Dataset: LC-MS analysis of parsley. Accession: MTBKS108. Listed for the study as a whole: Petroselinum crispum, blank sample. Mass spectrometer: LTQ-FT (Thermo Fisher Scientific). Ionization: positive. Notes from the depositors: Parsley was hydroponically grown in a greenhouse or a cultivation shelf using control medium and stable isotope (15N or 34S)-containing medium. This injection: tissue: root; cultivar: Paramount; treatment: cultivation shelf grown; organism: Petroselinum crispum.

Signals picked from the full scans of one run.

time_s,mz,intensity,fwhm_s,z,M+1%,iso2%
709,480.1720,5.3e4,29,-,-,-
709,745.5426,4.8e4,29,-,-,-
709,517.3464,4.8e4,27,-,-,-
709,450.2233,4.6e4,27,-,-,-
709,614.3028,4.5e4,22,-,-,-
709,451.0698,4.3e4,22,-,-,-
709,611.6056,4.2e4,25,-,-,-
709,448.5404,4.1e4,27,-,-,-
709,987.7851,3.8e4,10,-,-,-
709,527.0739,3.7e4,27,-,-,-
709,220.5907,3.2e4,25,-,-,-
709,327.4965,3.0e4,16,-,-,-
711,1122.3611,1.3e5,26,-,-,-
711,1133.0432,1.2e5,8,2,92,-
711,1169.8122,1.2e5,12,2,92,-
711,1364.9855,1.1e5,10,-,-,-
711,1315.9613,1.1e5,10,3,143,-
711,1267.9427,1.1e5,10,-,-,-
711,1279.3579,1.0e5,12,2,115,-
711,847.0659,1.0e5,27,-,-,-
711,518.0911,9.6e4,27,-,-,-
711,1242.5943,9.4e4,10,1,97,-
711,425.3137,8.8e4,20,-,-,-
711,394.9404,8.0e4,24,-,-,-
711,481.7789,7.2e4,25,-,-,-
711,460.7591,6.9e4,24,-,-,-
711,480.4926,6.9e4,27,-,-,-
711,559.4521,6.8e4,27,-,-,-
711,1240.0893,6.4e4,10,-,-,-
711,1389.4154,6.2e4,8,-,-,-
711,562.5124,6.2e4,27,-,-,-
711,1413.6733,6.0e4,10,-,-,-
711,1056.4827,5.6e4,12,-,-,-
711,841.1272,5.4e4,24,-,-,-
711,516.7272,5.3e4,25,-,-,-
711,1060.2600,5.2e4,10,-,-,-
711,731.3264,4.7e4,14,-,-,-
711,840.1454,4.6e4,29,-,-,-
711,449.9421,4.5e4,14,-,-,-
711,517.5942,4.2e4,31,-,-,-
